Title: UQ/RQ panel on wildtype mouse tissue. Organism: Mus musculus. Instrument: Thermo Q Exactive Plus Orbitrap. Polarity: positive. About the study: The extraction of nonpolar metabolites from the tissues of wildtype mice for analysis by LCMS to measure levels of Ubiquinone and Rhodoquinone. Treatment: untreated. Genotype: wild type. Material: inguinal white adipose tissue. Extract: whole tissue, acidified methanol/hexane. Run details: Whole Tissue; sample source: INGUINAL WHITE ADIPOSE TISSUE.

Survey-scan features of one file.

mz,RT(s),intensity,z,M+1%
748.551,579,1.6e4,-,-
863.654,579,4.0e4,-,-
903.668,579,3.5e4,-,-
899.728,579,3.0e4,-,-
649.449,579,2.6e4,1,54
953.721,579,2.5e4,1,59
797.562,579,2.4e4,1,52
775.571,579,2.3e4,-,-
795.602,579,2.1e4,-,-
828.620,579,1.7e4,-,-
688.530,579,2.1e4,-,-
672.520,579,1.6e4,-,-
726.453,579,1.6e4,-,-
899.750,579,3.7e4,-,-
813.607,579,3.1e4,-,-
809.571,579,2.6e4,-,-
843.716,579,2.4e4,-,-
877.750,579,2.4e4,-,-
752.507,579,2.1e4,-,-
942.710,579,2.1e4,-,-
683.431,579,2.1e4,-,-
950.684,579,2.0e4,-,-
786.586,579,1.9e4,-,-
614.490,579,1.9e4,-,-
793.588,579,1.9e4,-,-
821.619,579,1.9e4,-,-
693.473,579,1.9e4,-,-
635.463,579,1.8e4,-,-
731.550,579,1.8e4,-,-
853.729,579,1.6e4,-,-
812.610,580,1.5e4,-,-
751.522,580,1.5e4,-,-
827.597,580,2.2e4,-,-
829.624,580,1.9e4,-,-
874.806,580,1.8e4,-,-
942.729,580,1.5e4,-,-
645.456,580,1.8e4,-,-
853.626,580,1.7e4,-,-
880.752,580,1.6e4,-,-
702.534,580,1.5e4,1,58
879.650,580,4.5e4,-,-
669.424,580,2.4e4,-,-
737.534,580,2.0e4,-,-
833.596,580,1.5e4,-,-
683.435,581,1.9e4,-,-
737.545,581,1.7e4,-,-
774.578,581,1.6e4,-,-
621.437,581,2.6e4,-,-
723.510,581,2.0e4,-,-
638.602,581,1.9e4,-,-
864.655,581,1.8e4,-,-
727.460,581,1.9e4,-,-
645.447,581,1.7e4,-,-
963.711,581,1.5e4,-,-
610.610,581,2.9e4,1,37
783.590,581,2.0e4,-,-
945.717,581,1.7e4,-,-
965.731,581,1.5e4,-,-
837.609,581,2.8e4,-,-
880.662,581,2.1e4,-,-
952.719,581,1.8e4,-,-
802.593,581,1.7e4,-,-
769.594,581,1.5e4,-,-
857.659,581,3.5e4,-,-
616.588,581,3.2e4,-,-
811.566,581,3.0e4,-,-
903.659,581,2.6e4,-,-
947.696,581,2.5e4,-,-
853.611,581,2.1e4,-,-
752.513,581,2.0e4,-,-
928.715,581,2.0e4,-,-
856.655,581,1.7e4,-,-
829.617,581,1.6e4,-,-
605.423,581,1.6e4,-,-
766.525,582,2.1e4,-,-
874.786,582,1.8e4,-,-
608.391,582,1.6e4,-,-
775.576,582,1.6e4,-,-
679.478,582,2.6e4,-,-
677.462,582,2.3e4,-,-
649.439,582,2.1e4,-,-
813.619,582,1.9e4,-,-
843.703,582,1.8e4,-,-
886.724,582,3.9e4,-,-
770.610,582,1.5e4,-,-
652.450,582,3.8e4,1,53
650.435,582,3.7e4,-,-
651.450,582,2.6e4,-,-
925.733,582,2.6e4,1,84
676.451,582,2.4e4,-,-
760.578,582,2.4e4,-,-
874.805,582,1.7e4,-,-
624.423,582,1.6e4,-,-
784.592,582,1.5e4,-,-
752.556,582,4.1e4,-,-
887.709,582,2.0e4,-,-
770.587,582,1.5e4,-,-
606.787,583,2.6e4,1,60
831.624,583,1.8e4,-,-
797.627,583,1.7e4,-,-
816.670,583,1.5e4,-,-
628.007,583,1.5e4,1,52
923.773,583,3.3e4,-,-
889.688,583,3.2e4,-,-
866.705,583,3.0e4,-,-
931.703,583,2.3e4,-,-
934.720,583,2.2e4,-,-
678.685,583,2.1e4,-,-
776.565,583,1.9e4,-,-
812.636,583,1.9e4,-,-
914.772,583,1.9e4,-,-
819.592,583,1.8e4,-,-
798.647,583,1.5e4,-,-
789.610,583,1.4e4,-,-
883.693,583,4.0e4,-,-
786.594,583,2.6e4,-,-
676.681,583,2.3e4,-,-
888.763,583,1.8e4,-,-
802.611,583,1.8e4,-,-
713.441,583,1.5e4,-,-
788.622,583,2.6e4,-,-
621.750,583,2.6e4,-,-
905.673,583,2.3e4,-,-
834.608,583,1.8e4,-,-
680.685,583,1.7e4,-,-
692.921,583,1.6e4,-,-
869.733,583,4.1e4,1,71
933.718,583,3.6e4,-,-
623.743,583,3.5e4,-,-
631.784,583,3.4e4,-,-
647.674,583,2.4e4,-,-
612.723,583,2.4e4,-,-
688.719,583,2.3e4,-,-
636.766,583,2.2e4,-,-
658.692,583,2.2e4,1,61
842.683,583,2.0e4,-,-
820.608,583,1.9e4,-,-
814.644,583,1.7e4,-,-
799.605,583,1.7e4,1,76
692.709,583,1.7e4,-,-
677.465,583,1.6e4,-,-
697.668,583,1.5e4,-,-
716.677,583,1.5e4,-,-
808.602,583,1.5e4,-,-
622.751,583,3.2e4,-,-
648.673,583,3.0e4,-,-
937.748,583,2.9e4,-,-
690.718,583,2.3e4,-,-
657.985,583,2.3e4,1,39
679.684,583,2.1e4,-,-
687.721,583,1.9e4,-,-
630.789,583,1.8e4,-,-
662.716,583,1.8e4,-,-
827.607,583,1.8e4,-,-
620.757,583,1.5e4,-,-
846.604,583,1.5e4,-,-
604.783,583,1.4e4,-,-
912.746,583,3.0e4,-,-
622.744,583,2.7e4,-,-
884.705,583,2.2e4,-,-
835.593,583,2.2e4,-,-
613.725,583,2.1e4,-,-
690.732,583,2.0e4,-,-
691.723,583,2.0e4,-,-
709.698,583,1.8e4,-,-
680.478,583,1.5e4,-,-
830.623,583,1.5e4,-,-
662.726,583,1.5e4,-,-
619.313,583,1.5e4,-,-
660.710,583,1.5e4,-,-
689.727,584,2.6e4,-,-
626.770,584,2.5e4,-,-
624.743,584,2.2e4,-,-
657.685,584,1.9e4,-,-
699.759,584,1.7e4,-,-
602.784,584,1.7e4,-,-
611.707,584,1.7e4,-,-
603.784,584,1.6e4,-,-
833.601,584,1.6e4,-,-
700.761,584,1.5e4,-,-
725.686,584,1.5e4,-,-
608.778,584,1.5e4,-,-
688.732,584,2.3e4,-,-
886.730,584,1.8e4,-,-
853.594,584,1.6e4,-,-
605.784,584,1.5e4,-,-
706.699,584,1.5e4,-,-
641.369,584,1.9e4,-,-
603.778,584,1.5e4,-,-
705.709,584,1.5e4,-,-
604.774,584,1.6e4,-,-
617.791,584,1.6e4,-,-
871.751,585,2.7e4,-,-
857.777,585,2.3e4,-,-
873.756,585,2.0e4,-,-
877.730,585,1.5e4,-,-
917.717,585,2.1e4,1,55
879.738,585,2.1e4,1,40
881.752,585,1.9e4,-,-
810.596,585,1.5e4,-,-
713.446,585,1.5e4,-,-
752.559,585,4.3e4,1,50
734.568,585,2.3e4,1,47
776.548,585,1.5e4,-,-
786.602,586,2.4e4,-,-
605.551,586,4.5e4,-,-
836.543,586,2.6e4,-,-
758.572,586,2.5e4,-,-
837.537,587,1.5e4,-,-
606.554,587,1.8e4,-,-
786.606,590,1.5e4,-,-
627.537,590,1.9e4,-,-
788.631,607,1.7e4,-,-
752.559,610,1.8e4,-,-
786.609,613,1.6e4,-,-
764.523,617,4.5e4,1,49
752.556,628,1.5e4,-,-
740.525,648,2.3e4,-,-
